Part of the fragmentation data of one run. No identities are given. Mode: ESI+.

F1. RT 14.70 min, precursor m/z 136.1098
high (33-100%) at m/z 136.1110.
mid (8-33%) at m/z 121.0873.

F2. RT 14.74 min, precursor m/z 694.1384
high (33-100%) at m/z 229.0835,506.0568,600.1057,694.1398.
mid (8-33%) at m/z 229.1289,507.0424,524.0763.
low (0-8%) at m/z 508.0711,600.7238.

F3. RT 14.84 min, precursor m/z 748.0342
high (33-100%) at m/z 675.9808,693.9861,748.0358.
mid (8-33%) at m/z 429.9446,432.9175,502.2840.
low (0-8%) at m/z 427.9366,655.9600.

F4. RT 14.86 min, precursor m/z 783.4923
high (33-100%) at m/z 495.2645.
mid (8-33%) at m/z 121.0451,440.1980,495.1599,551.3032.
low (0-8%) at m/z 737.0667.

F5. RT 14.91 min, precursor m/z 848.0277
high (33-100%) at m/z 441.9924,807.9843.
mid (8-33%) at m/z 220.0603,267.9858,328.9646,368.9903,675.9750.
low (0-8%) at m/z 369.0756,676.0330.

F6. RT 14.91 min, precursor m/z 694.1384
high (33-100%) at m/z 506.0586,600.0952,694.1329.
mid (8-33%) at m/z 412.0077.
low (0-8%) at m/z 215.0183,343.1692,427.7395.

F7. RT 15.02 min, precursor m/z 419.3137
high (33-100%) at m/z 57.0687,85.1027,149.0227.
mid (8-33%) at m/z 71.0811.
low (0-8%) at m/z 264.1642.

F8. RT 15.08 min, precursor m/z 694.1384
high (33-100%) at m/z 506.0508,600.1077,694.1347.
mid (8-33%) at m/z 134.0587,507.0371.
low (0-8%) at m/z 106.0686,137.8458,193.1447,213.8538,226.0137,352.6535,507.1375,557.1409.

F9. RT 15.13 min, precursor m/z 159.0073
high (33-100%) at m/z 64.9731,86.0357.

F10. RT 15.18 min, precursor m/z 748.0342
high (33-100%) at m/z 89.0604,370.9293,693.9866,748.0352.
mid (8-33%) at m/z 236.9513,248.9128,592.0129,675.9660.
low (0-8%) at m/z 56.9223,248.9783,407.9549,480.0179.

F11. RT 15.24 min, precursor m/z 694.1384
high (33-100%) at m/z 506.0442,600.0917,694.1480.
mid (8-33%) at m/z 215.1429.
low (0-8%) at m/z 203.1090,310.9680,573.7187,587.9156.

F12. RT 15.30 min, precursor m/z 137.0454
high (33-100%) at m/z 121.0875,137.0479.
mid (8-33%) at m/z 82.0370.

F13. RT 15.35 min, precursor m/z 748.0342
high (33-100%) at m/z 144.9486,214.9593,522.9539,675.9771,693.9744.
mid (8-33%) at m/z 166.0216,389.9342,503.9814,543.9592,748.0255.
low (0-8%) at m/z 148.1807,451.9653,561.3168.

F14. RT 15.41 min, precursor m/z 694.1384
high (33-100%) at m/z 506.0493,600.0921,694.1315.
mid (8-33%) at m/z 215.0155.
low (0-8%) at m/z 525.1237,533.8976.

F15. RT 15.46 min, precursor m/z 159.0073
high (33-100%) at m/z 64.9770.
mid (8-33%) at m/z 77.1234,155.3465.
low (0-8%) at m/z 82.2857.

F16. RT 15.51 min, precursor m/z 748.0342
high (33-100%) at m/z 441.9861,693.9863,748.0374.
mid (8-33%) at m/z 155.9773,166.0277,184.9585,391.9664,561.9590,656.0020,675.9829,730.4191.
low (0-8%) at m/z 184.9938,317.6881.

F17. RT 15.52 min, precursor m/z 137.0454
high (33-100%) at m/z 137.0482.
mid (8-33%) at m/z 119.0232.
low (0-8%) at m/z 110.0895.

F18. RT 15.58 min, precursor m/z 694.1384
high (33-100%) at m/z 506.0600,600.0869,694.1429.
mid (8-33%) at m/z 275.0187.
low (0-8%) at m/z 187.8833,390.4579,601.1195.

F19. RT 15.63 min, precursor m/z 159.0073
high (33-100%) at m/z 64.9764.

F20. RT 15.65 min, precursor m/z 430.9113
high (33-100%) at m/z 121.0480,158.9630.
mid (8-33%) at m/z 173.0735.
low (0-8%) at m/z 411.2560.

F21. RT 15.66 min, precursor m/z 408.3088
high (33-100%) at m/z 71.0826,81.0201,94.0273,108.0341,136.0712.
mid (8-33%) at m/z 95.0301,250.1771.
low (0-8%) at m/z 67.0722,89.0530,108.0937,374.9213.

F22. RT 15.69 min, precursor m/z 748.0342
high (33-100%) at m/z 92.0266,165.9367,210.9184,287.9611,675.9650,693.9932,748.0312.
mid (8-33%) at m/z 439.9713,470.0135,521.9516.
low (0-8%) at m/z 55.0558,210.9929,383.9475,440.0522,561.9779.

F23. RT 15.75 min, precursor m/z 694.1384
high (33-100%) at m/z 506.0552,600.1017,694.1380.
mid (8-33%) at m/z 507.0492.
low (0-8%) at m/z 162.9635,203.1577,370.2884,472.2526.

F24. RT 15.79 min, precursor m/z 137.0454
high (33-100%) at m/z 137.0472.
mid (8-33%) at m/z 96.0789,110.0330.
low (0-8%) at m/z 55.0535,80.0579.

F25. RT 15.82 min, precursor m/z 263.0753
high (33-100%) at m/z 143.0302.
mid (8-33%) at m/z 84.0781,263.0736.

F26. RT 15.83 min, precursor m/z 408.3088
high (33-100%) at m/z 81.0702,123.0637.
mid (8-33%) at m/z 81.0169,250.1629.

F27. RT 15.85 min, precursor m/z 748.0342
high (33-100%) at m/z 165.0879,559.3149,563.9588,693.9929.
mid (8-33%) at m/z 123.1153,159.9487,177.9835,232.9155,416.3833,469.9640,543.9592,544.9252,675.9603.
low (0-8%) at m/z 262.2936,380.9055,491.8813,581.9568,592.0139.

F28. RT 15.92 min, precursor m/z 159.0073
high (33-100%) at m/z 64.9750.

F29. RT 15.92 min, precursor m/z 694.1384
high (33-100%) at m/z 600.1025,694.1281.
mid (8-33%) at m/z 506.0479.
low (0-8%) at m/z 251.7765,600.0154,601.9459,688.0781.

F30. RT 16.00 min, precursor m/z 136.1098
high (33-100%) at m/z 136.1126.
mid (8-33%) at m/z 64.0154.

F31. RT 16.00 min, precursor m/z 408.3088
high (33-100%) at m/z 89.0603,137.0784.
mid (8-33%) at m/z 112.8892,362.3086.
low (0-8%) at m/z 315.6566.

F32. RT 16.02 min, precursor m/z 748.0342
high (33-100%) at m/z 617.4654,693.9805.
mid (8-33%) at m/z 116.0472,149.9470,215.9736,235.9663,304.9075,314.0346,409.9512,561.9890,581.9657,675.9541.
low (0-8%) at m/z 107.1383,289.3222,347.9721,565.0925.

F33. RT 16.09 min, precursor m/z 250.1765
high (33-100%) at m/z 233.1892.
mid (8-33%) at m/z 233.2810.
low (0-8%) at m/z 147.8079.

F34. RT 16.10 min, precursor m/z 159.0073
high (33-100%) at m/z 64.9777.
low (0-8%) at m/z 122.0587.

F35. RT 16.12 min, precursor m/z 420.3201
high (33-100%) at m/z 126.9724.
mid (8-33%) at m/z 214.4778,391.2923.

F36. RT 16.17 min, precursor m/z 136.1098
high (33-100%) at m/z 136.1120.
mid (8-33%) at m/z 118.2852,121.0904.

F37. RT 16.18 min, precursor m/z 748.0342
high (33-100%) at m/z 693.9922.
mid (8-33%) at m/z 225.9369,748.0247.
low (0-8%) at m/z 125.9929,289.9486,480.0087.

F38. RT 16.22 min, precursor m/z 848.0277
high (33-100%) at m/z 269.1779.
mid (8-33%) at m/z 340.9193,563.9589,807.9742,848.0248.
low (0-8%) at m/z 384.1374,556.4777.

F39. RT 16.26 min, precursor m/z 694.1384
high (33-100%) at m/z 182.0757,353.9909,600.0959,694.1307.
mid (8-33%) at m/z 506.0509,507.1144,637.4347.
low (0-8%) at m/z 354.0905.

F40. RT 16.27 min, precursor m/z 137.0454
high (33-100%) at m/z 79.0535.

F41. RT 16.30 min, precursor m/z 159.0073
high (33-100%) at m/z 64.9783.

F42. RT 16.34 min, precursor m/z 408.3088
high (33-100%) at m/z 94.0125,95.0336,108.0395.
mid (8-33%) at m/z 354.3688.
low (0-8%) at m/z 95.1020,122.0494.

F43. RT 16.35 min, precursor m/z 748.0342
high (33-100%) at m/z 675.9756,693.9873,748.0438.
mid (8-33%) at m/z 257.9881,449.9537,563.9639.
low (0-8%) at m/z 175.9831,244.9515,258.0573,482.0060,502.6061,635.9692,655.9560.

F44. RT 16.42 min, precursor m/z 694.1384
high (33-100%) at m/z 506.0551,600.0869.
mid (8-33%) at m/z 96.9216,507.0488,620.2953,694.1400.
low (0-8%) at m/z 93.0891,508.9918,557.0474,601.1697,678.2940.

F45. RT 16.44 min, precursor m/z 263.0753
high (33-100%) at m/z 143.0283.
mid (8-33%) at m/z 161.1275.
low (0-8%) at m/z 104.8690,177.0350.

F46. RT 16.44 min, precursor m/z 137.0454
high (33-100%) at m/z 79.0553.
mid (8-33%) at m/z 120.0753.

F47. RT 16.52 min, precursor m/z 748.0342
high (33-100%) at m/z 541.9636,675.9825,693.9833.
mid (8-33%) at m/z 57.0698,208.9689,284.2652,339.9307,409.9533,429.9406,439.9828,543.9346,561.9522,657.9466,748.0383.
low (0-8%) at m/z 388.9620,431.9335,616.0111.

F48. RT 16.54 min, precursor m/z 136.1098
high (33-100%) at m/z 136.1101.
mid (8-33%) at m/z 121.0867.
low (0-8%) at m/z 94.0400,94.0770.

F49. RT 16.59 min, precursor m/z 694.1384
high (33-100%) at m/z 506.0577,600.0937,694.1469.
mid (8-33%) at m/z 77.0382,214.0326,275.0152,505.9476.
low (0-8%) at m/z 351.0247,412.0001,415.1526,524.0654.

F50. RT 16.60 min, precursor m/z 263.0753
high (33-100%) at m/z 143.0317,221.0498.

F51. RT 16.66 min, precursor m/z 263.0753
high (33-100%) at m/z 143.0333.
mid (8-33%) at m/z 263.0778.
low (0-8%) at m/z 197.4443.

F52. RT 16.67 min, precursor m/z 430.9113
high (33-100%) at m/z 64.9784,158.9600,188.0578.
mid (8-33%) at m/z 65.0158,152.9726.
low (0-8%) at m/z 60.0240,60.0368.

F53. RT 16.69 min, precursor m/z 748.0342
high (33-100%) at m/z 693.9876,748.0367.
mid (8-33%) at m/z 129.9420.
low (0-8%) at m/z 675.9462,676.9379,694.9622.

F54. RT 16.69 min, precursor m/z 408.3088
high (33-100%) at m/z 81.0165,89.0588,94.0291.
mid (8-33%) at m/z 250.1627.
low (0-8%) at m/z 81.0707.

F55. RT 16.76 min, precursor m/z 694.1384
high (33-100%) at m/z 506.0614,600.1006,694.1420.
mid (8-33%) at m/z 427.0642,524.0479.
low (0-8%) at m/z 58.9524,208.9550,293.1357,409.7279,411.9654,504.8660,521.3375,530.0615,601.2850.

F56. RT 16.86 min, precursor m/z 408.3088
high (33-100%) at m/z 81.0147,178.1198,362.2926.
low (0-8%) at m/z 94.0274,266.9502.

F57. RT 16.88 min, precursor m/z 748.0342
high (33-100%) at m/z 89.0579,521.9602,563.9708,693.9825.
mid (8-33%) at m/z 635.9590,676.0179.
low (0-8%) at m/z 335.1983.

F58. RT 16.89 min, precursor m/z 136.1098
high (33-100%) at m/z 136.1114.
mid (8-33%) at m/z 136.0608.

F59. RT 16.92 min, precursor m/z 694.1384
high (33-100%) at m/z 600.0955,694.1314.
mid (8-33%) at m/z 430.0257,506.0647.
low (0-8%) at m/z 440.2247,469.0888.

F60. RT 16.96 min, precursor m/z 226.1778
high (33-100%) at m/z 109.0997,121.0991.
low (0-8%) at m/z 109.1478,157.1093.

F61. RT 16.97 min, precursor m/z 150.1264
high (33-100%) at m/z 150.1257.
mid (8-33%) at m/z 88.0748.
low (0-8%) at m/z 71.9165.

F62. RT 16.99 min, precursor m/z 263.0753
high (33-100%) at m/z 143.0344.
mid (8-33%) at m/z 198.4864.
low (0-8%) at m/z 258.6776.

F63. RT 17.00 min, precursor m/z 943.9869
high (33-100%) at m/z 414.9684.
mid (8-33%) at m/z 471.2348,910.7650.
low (0-8%) at m/z 253.2762,439.7058,743.0064,877.9188.

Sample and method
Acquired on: 6530A Q-TOF LC/MS
Preparation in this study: Standards analysed by LC-MS/MS on an Agilent 6530A Q-TOF with collision energies of 10, 20 and 30 eV.
Sample: run type: standard
Study: Schizokinen and its analogues - MS2 - molecular networking
Tags: Schizokinen derivatives MS2
